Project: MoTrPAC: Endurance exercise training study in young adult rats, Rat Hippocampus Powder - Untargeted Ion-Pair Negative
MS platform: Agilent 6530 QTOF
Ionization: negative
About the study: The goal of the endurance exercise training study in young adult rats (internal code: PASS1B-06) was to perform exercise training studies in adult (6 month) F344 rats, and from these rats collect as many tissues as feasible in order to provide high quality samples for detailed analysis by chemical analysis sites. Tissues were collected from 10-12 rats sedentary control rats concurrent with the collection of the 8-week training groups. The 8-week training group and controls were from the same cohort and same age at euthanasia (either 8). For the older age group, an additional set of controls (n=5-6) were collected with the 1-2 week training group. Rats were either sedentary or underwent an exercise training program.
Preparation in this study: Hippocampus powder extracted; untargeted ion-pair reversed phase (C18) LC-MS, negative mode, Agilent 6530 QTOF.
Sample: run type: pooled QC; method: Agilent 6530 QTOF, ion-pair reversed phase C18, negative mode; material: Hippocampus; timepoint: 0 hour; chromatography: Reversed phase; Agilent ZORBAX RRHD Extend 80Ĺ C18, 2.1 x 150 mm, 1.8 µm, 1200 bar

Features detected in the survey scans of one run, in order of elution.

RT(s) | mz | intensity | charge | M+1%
9 | 736.902 | 8.1e2 | - | -
9 | 698.953 | 7.6e2 | - | -
9 | 554.892 | 6.5e2 | - | -
11 | 596.955 | 9.5e2 | - | -
12 | 532.921 | 9.9e2 | - | -
12 | 774.920 | 6.3e2 | - | -
12 | 1062.022 | 6.2e2 | - | -
12 | 784.877 | 6.1e2 | - | -
13 | 738.954 | 6.4e2 | - | -
13 | 545.018 | 6.3e2 | - | -
14 | 636.974 | 7.8e2 | - | -
14 | 618.922 | 6.9e2 | - | -
15 | 127.001 | 8.8e2 | - | -
15 | 540.980 | 6.2e2 | - | -
16 | 214.182 | 8.1e2 | - | -
17 | 310.202 | 9.4e2 | - | -
17 | 716.924 | 7.9e2 | - | -
17 | 564.978 | 6.0e2 | - | -
18 | 143.992 | 7.2e2 | - | -
20 | 686.978 | 6.5e2 | - | -
21 | 658.938 | 9.4e2 | - | -
21 | 572.940 | 7.0e2 | - | -
21 | 700.928 | 6.9e2 | - | -
21 | 858.905 | 6.4e2 | - | -
22 | 640.958 | 7.9e2 | - | -
22 | 374.991 | 7.7e2 | - | -
22 | 776.913 | 7.4e2 | - | -
24 | 616.925 | 1.3e3 | - | -
24 | 714.942 | 9.1e2 | - | -
25 | 712.894 | 8.6e2 | - | -
25 | 720.975 | 6.9e2 | - | -
26 | 716.921 | 8.1e2 | - | -
26 | 520.973 | 6.1e2 | - | -
27 | 626.878 | 7.5e2 | - | -
28 | 652.913 | 8.6e2 | - | -
28 | 545.013 | 7.1e2 | - | -
28 | 236.972 | 6.2e2 | - | -
29 | 574.960 | 1.0e3 | - | -
29 | 710.871 | 7.6e2 | - | -
29 | 710.911 | 6.3e2 | - | -
